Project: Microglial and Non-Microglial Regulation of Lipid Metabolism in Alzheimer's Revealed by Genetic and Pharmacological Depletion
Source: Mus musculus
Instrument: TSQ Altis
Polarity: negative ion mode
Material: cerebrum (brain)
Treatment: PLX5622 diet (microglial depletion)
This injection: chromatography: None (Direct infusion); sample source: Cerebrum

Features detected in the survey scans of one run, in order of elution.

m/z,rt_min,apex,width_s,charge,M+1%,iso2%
881.5,0.52,3.3e4,13,-,-,-
911.2,0.52,3.1e4,9,-,-,-
596.3,0.52,2.8e4,19,-,-,-
828.3,0.52,2.4e4,11,-,-,-
913.8,0.52,1.5e4,7,-,-,-
613.4,0.53,5.3e4,28,1,33,-
812.4,0.53,4.7e4,17,-,-,-
911.6,0.53,3.8e4,17,-,-,-
989.5,0.53,3.7e4,17,-,-,-
713.3,0.53,3.6e4,9,-,-,-
548.3,0.53,3.5e4,12,-,-,-
667.0,0.53,3.4e4,5,-,-,-
803.7,0.53,3.3e4,18,-,-,-
855.9,0.53,3.1e4,6,-,-,-
665.3,0.53,2.8e4,23,-,-,-
580.4,0.53,2.6e4,16,-,-,-
622.5,0.53,2.6e4,19,-,-,-
624.7,0.53,2.6e4,8,-,-,-
567.5,0.55,3.3e4,11,-,-,-
532.7,0.55,2.5e4,5,-,-,-
976.3,0.55,2.3e4,5,-,-,-
996.7,0.55,2.0e4,13,-,-,-
745.6,0.57,6.3e4,6,-,-,-
760.9,0.57,6.2e4,4,-,-,-
805.7,0.57,4.0e4,25,-,-,-
949.5,0.57,4.0e4,19,-,-,-
947.4,0.57,3.2e4,11,-,-,-
664.7,0.57,2.3e4,5,-,-,-
974.6,0.57,2.1e4,10,-,-,-
797.4,0.58,6.2e4,6,-,-,-
926.8,0.58,3.3e4,15,-,-,-
573.6,0.58,2.5e4,7,-,-,-
928.3,0.58,2.2e4,5,-,-,-
883.5,0.60,7.5e4,31,-,-,-
938.3,0.60,4.0e4,13,-,-,-
829.1,0.60,3.7e4,9,-,-,-
982.7,0.60,3.4e4,12,-,-,-
718.6,0.60,3.4e4,6,-,-,-
999.5,0.60,3.3e4,5,-,-,-
560.5,0.60,3.2e4,6,-,-,-
